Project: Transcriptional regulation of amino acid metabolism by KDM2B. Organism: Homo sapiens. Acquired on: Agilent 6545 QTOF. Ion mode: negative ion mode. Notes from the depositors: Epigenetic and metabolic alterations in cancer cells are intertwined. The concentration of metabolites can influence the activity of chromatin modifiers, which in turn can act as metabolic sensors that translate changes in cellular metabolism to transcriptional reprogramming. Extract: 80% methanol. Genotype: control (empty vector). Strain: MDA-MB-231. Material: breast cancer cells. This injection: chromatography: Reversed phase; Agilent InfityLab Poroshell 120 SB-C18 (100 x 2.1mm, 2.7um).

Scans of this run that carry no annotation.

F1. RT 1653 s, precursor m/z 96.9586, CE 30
96.958	100
79.955	4
78.957	42
71.410	1

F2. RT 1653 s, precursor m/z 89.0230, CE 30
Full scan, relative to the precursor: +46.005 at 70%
89.023	100
75.049	7
72.992	8
68.899	6
60.992	17
59.012	14

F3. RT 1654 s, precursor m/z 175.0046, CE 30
146.959	100
146.026	34
145.029	17
132.034	3
130.943	8
118.965	6
117.035	2
101.004	36
100.008	21
75.007	6
72.992	14

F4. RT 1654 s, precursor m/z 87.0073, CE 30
87.008	100
84.889	24
60.973	24
54.062	24

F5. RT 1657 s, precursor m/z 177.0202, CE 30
177.019	9
175.004	18
146.026	34
141.867	6
134.026	2
133.029	15
131.014	7
113.001	4
101.004	100
100.008	11
92.994	3
78.957	4
57.997	2

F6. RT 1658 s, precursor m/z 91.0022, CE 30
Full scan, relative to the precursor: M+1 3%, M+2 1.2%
70.258	100
53.160	90

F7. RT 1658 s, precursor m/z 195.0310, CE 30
195.030	2
162.838	2
160.840	100
158.845	2
130.991	9
116.998	3
89.003	8
75.007	2
61.009	3

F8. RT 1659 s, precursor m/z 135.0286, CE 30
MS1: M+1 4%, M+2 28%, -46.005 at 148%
135.030	77
87.008	44
75.007	100
60.940	39
56.915	29

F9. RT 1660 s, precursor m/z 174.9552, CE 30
146.959	100
146.026	26
145.029	15
130.942	7
118.965	6
117.035	4
101.004	36
100.008	20
75.008	6
72.992	17

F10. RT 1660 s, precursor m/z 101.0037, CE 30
101.004	100
98.596	7
97.718	9
71.306	13
53.366	6
51.970	6

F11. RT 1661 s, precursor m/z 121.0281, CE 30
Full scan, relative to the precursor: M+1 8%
121.028	100
67.918	3
67.050	3
50.006	3

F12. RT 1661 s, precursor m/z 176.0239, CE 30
174.009	7
147.963	4
146.959	46
146.026	82
145.029	10
133.030	13
132.034	4
131.015	9
118.965	5
101.004	100
100.008	32
78.957	4
75.007	5
72.992	10

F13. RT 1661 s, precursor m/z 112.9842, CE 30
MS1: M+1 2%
112.984	5
68.994	100

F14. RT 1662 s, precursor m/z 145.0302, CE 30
145.030	100
101.004	23
87.024	18
51.921	6

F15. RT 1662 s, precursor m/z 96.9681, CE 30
79.956	11
78.957	100

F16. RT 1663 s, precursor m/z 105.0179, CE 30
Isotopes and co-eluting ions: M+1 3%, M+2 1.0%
105.018	100
75.007	12
72.992	53
59.013	14

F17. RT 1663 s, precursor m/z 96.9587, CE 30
96.958	100
79.956	3
78.957	40

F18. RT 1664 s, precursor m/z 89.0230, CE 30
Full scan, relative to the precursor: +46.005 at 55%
89.023	100
72.992	11
69.020	7
60.992	15
59.993	7

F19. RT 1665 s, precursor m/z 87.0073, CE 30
87.007	100
72.075	18
50.146	16

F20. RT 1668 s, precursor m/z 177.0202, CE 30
177.019	8
175.004	19
158.925	3
146.026	33
141.868	7
134.026	2
133.029	19
132.034	2
131.014	6
113.001	4
101.004	100
100.008	14
92.995	4
78.957	5

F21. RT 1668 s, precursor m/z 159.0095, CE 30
159.010	100
156.842	1
130.983	5
114.987	2
101.004	20
100.008	5
97.064	2
72.992	1
57.033	1

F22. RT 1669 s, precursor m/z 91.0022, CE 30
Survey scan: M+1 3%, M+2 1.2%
79.054	65
72.992	100
56.500	64
53.122	73

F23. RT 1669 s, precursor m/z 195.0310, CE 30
193.015	2
160.840	100
158.845	3
130.991	8
89.004	6

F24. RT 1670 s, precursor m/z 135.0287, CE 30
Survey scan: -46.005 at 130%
135.030	100
131.152	50
75.007	85
58.076	55
50.973	47

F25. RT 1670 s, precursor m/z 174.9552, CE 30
146.959	100
146.026	29
145.029	18
132.034	3
130.943	8
130.018	2
118.965	7
117.035	3
101.004	38
100.008	17
75.007	5
72.992	16

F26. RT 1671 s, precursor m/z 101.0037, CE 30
101.004	100
97.720	10
84.626	6
77.860	6
72.000	7
71.304	12
63.459	6
51.496	6

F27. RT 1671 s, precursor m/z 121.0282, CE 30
121.028	100
82.318	3
78.056	3
71.656	5
70.332	3
58.993	3

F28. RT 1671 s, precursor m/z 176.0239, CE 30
174.009	6
147.963	3
146.959	39
146.026	79
145.030	9
133.030	17
132.034	5
131.015	10
118.965	7
101.004	100
100.008	28
78.957	4
75.007	5
72.992	10

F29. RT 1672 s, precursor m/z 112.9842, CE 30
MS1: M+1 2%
112.985	5
68.994	100

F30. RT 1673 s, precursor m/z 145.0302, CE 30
145.030	100
141.827	4
101.004	14
91.065	5
87.024	14

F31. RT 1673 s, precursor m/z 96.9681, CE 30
79.956	9
78.957	100

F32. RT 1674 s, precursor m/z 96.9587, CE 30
96.958	100
79.956	3
78.957	43

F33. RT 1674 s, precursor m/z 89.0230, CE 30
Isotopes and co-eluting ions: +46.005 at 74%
89.023	100
72.914	9
60.992	17

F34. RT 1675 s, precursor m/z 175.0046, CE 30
147.965	2
146.959	100
146.026	33
145.029	16
130.943	8
118.965	8
117.035	3
101.004	33
100.008	20
75.007	7
72.992	15

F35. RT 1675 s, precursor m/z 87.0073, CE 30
87.008	100
84.198	26
80.684	22
72.640	37
67.228	25
63.060	21
54.292	21

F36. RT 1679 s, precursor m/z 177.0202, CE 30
177.020	10
175.004	18
146.026	32
141.867	8
134.026	2
133.029	17
131.015	7
113.001	4
101.004	100
100.008	12
92.995	2
78.957	5
75.007	2

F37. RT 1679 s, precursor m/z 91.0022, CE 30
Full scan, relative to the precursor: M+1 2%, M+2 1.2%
87.121	47
83.382	50
71.932	100
70.135	45
58.522	50
51.714	50

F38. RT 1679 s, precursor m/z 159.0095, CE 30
159.010	100
130.982	6
114.987	2
102.987	1
101.004	18
100.007	5
97.064	2

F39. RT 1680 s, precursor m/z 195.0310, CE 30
190.999	3
160.840	100
130.991	6
89.003	3
75.007	2
61.009	3

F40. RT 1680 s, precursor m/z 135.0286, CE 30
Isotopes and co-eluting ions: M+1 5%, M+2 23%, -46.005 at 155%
135.028	100
120.121	72
107.035	73
87.008	68
79.955	66
75.007	86

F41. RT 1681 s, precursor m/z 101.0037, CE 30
101.004	100
97.719	8
71.645	12
69.019	6
54.491	7

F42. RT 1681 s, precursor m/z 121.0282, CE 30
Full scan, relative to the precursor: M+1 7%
121.028	100
72.345	3
71.304	8
66.207	3
59.303	3
58.993	3
58.515	3

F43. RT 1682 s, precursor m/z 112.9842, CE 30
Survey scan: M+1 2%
112.984	5
68.994	100

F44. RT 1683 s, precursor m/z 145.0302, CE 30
145.030	100
101.004	28
100.007	6
87.024	25

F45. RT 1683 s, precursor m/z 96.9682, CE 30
79.956	9
78.957	100

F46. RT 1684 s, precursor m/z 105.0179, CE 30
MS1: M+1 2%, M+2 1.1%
105.018	100
75.007	12
72.992	51
67.074	2
59.013	13

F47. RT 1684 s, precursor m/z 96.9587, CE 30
96.958	100
79.956	5
78.957	44

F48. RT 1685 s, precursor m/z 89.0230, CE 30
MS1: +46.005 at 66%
89.023	100
74.683	7
72.992	12
72.274	7
71.627	13
65.139	7
60.992	24
60.544	9

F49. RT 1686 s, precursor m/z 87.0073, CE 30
87.008	100
77.246	32
71.627	50
67.511	31
52.500	27
51.239	27
50.741	25

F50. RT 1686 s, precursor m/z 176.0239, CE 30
174.009	5
146.959	38
146.026	71
145.029	10
133.029	14
132.034	5
131.015	10
118.965	5
117.035	4
101.004	100
100.008	29
78.957	5
75.007	6
72.992	10

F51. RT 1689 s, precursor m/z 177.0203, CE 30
177.020	7
175.004	19
174.009	3
147.029	2
146.026	30
141.867	5
134.026	2
133.029	13
132.034	2
131.015	5
101.004	100
100.008	14
92.995	2
78.957	5

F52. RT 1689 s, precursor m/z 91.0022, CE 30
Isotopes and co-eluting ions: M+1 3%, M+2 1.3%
72.484	100
59.400	76
56.646	65

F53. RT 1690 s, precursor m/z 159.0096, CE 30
159.010	100
130.983	6
102.987	1
101.004	16
100.007	4

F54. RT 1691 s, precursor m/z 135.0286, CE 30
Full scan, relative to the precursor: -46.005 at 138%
135.030	87
115.764	37
97.717	48
97.215	44
82.289	38
71.352	100
63.293	39
59.409	32

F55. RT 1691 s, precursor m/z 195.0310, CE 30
160.840	100
130.991	8
89.003	6
75.007	2

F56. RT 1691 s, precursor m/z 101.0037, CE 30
101.004	100
80.089	7
79.101	6
74.023	8
57.033	8

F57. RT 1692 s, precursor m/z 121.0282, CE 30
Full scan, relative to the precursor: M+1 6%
121.028	100
115.695	3
103.390	4
103.027	3
97.719	3
91.193	3
88.521	3
77.313	3
71.645	4

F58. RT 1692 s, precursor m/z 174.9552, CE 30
146.959	100
146.026	27
145.029	17
132.034	2
130.943	9
130.018	3
118.965	7
117.035	3
101.004	39
100.007	19
75.007	6
72.992	17

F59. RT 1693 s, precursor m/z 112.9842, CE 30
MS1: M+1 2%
112.984	4
68.994	100

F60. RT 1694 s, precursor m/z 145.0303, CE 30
145.030	100
124.151	6
101.004	16
87.024	14
84.910	6

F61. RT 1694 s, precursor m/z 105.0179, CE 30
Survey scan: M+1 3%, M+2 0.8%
105.018	100
93.941	2
75.007	10
72.992	59
59.013	13

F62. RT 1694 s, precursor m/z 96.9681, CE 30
79.956	10
78.957	100
72.912	3

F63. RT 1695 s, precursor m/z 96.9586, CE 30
96.958	100
79.956	4
78.957	40

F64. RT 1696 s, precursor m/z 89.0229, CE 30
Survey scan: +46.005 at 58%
89.023	100
72.992	10
60.992	29
59.012	8
50.936	9

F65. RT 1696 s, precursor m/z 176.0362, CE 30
176.034	11
174.009	7
147.963	4
146.961	15
146.026	70
145.030	8
133.031	15
132.034	4
131.015	9
101.004	100
100.008	29
78.957	4
75.007	4
72.992	6

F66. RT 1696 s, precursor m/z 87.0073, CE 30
87.008	100
71.643	53
64.359	30
62.620	31
55.702	26
50.378	25

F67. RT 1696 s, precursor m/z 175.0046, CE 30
146.959	100
146.026	41
145.029	14
132.034	3
130.943	8
118.965	10
117.035	3
101.004	34
100.008	23
75.007	8
72.992	17

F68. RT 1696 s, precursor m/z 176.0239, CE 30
174.009	3
147.965	3
146.960	36
146.026	73
145.029	9
133.030	13
132.034	5
131.014	7
118.965	3
101.004	100
100.008	29
78.957	4
75.007	5
72.992	7

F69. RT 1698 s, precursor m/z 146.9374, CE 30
102.947	67
97.723	42
72.635	34
71.203	100
52.828	35

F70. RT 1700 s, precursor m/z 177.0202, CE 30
177.019	9
175.004	22
147.029	3
146.026	35
141.867	7
134.025	3
133.031	17
131.015	6
113.001	3
101.004	100
100.008	14
92.995	2
78.957	4

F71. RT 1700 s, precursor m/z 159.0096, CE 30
159.010	100
130.983	7
115.019	2
102.987	1
101.004	15
100.008	5
97.064	1
63.061	1

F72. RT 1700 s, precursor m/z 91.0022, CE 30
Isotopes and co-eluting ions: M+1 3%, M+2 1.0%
72.561	100
62.040	93
51.079	97

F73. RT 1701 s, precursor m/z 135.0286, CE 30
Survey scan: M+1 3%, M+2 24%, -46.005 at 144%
135.030	80
128.318	33
102.705	36
97.720	37
75.007	49
71.317	100
51.431	34

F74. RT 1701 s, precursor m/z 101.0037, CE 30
101.004	100
97.719	10
74.023	7
71.353	15

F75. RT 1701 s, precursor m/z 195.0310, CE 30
190.999	2
160.840	100
158.845	3
130.991	6
116.998	2
89.003	5
75.007	3
61.009	3

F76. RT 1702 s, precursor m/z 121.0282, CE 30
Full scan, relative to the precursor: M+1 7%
121.028	100
102.907	3
95.605	3
81.918	2
74.180	3
71.656	4
63.877	3
61.325	3
57.796	3
53.833	3

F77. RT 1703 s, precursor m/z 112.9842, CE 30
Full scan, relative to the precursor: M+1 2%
112.985	4
68.994	100

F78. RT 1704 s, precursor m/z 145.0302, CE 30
145.030	100
101.004	15
87.024	19
50.938	5

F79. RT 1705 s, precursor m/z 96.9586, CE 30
96.958	100
79.955	4
78.957	40

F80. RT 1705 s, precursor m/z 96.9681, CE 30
79.956	9
78.957	100

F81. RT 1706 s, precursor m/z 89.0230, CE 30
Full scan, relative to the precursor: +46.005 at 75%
89.023	100
72.992	11
60.992	16
59.012	8

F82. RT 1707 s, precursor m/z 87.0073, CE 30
87.008	100
84.449	22
83.034	24
75.415	22
74.698	22
71.641	54
69.348	25
50.511	26

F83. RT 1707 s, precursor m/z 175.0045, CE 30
147.963	3
146.959	100
146.026	35
145.029	17
132.034	2
130.943	9
130.018	3
118.965	9
117.035	4
101.004	38
100.008	21
75.007	6
72.992	15

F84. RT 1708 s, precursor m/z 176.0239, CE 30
174.007	4
146.959	45
146.026	72
145.029	10
133.030	13
132.034	6
131.015	8
118.965	4
117.034	4
101.004	100
100.008	34
78.957	4
75.007	6
72.992	8

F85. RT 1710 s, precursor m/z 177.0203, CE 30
177.019	10
175.004	19
147.029	3
146.026	32
141.868	7
134.025	3
133.030	15
131.015	6
113.001	3
101.004	100
100.008	11
92.994	2
78.957	4
57.997	2

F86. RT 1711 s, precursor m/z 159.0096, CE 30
159.010	100
154.878	1
130.983	5
116.002	1
115.020	1
101.004	18
100.008	6
97.064	1
75.972	1
72.992	1
61.975	1

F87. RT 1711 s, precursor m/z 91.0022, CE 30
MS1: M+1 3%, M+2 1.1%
88.170	88
72.913	94
70.453	100
64.888	90

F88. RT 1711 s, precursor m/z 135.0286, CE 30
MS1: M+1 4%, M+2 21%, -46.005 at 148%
135.030	100
94.074	38
87.008	47
75.007	88

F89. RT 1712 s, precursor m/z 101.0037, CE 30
101.004	100
97.720	9
80.856	6
73.556	6
71.351	13
58.265	6

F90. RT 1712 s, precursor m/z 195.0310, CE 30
195.030	2
193.015	3
190.999	2
162.838	2
160.840	100
130.991	6
116.998	3
89.004	6
75.007	2

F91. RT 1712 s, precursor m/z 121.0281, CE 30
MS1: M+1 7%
121.028	100
94.717	3
87.715	3
82.327	3
71.655	6
63.207	3
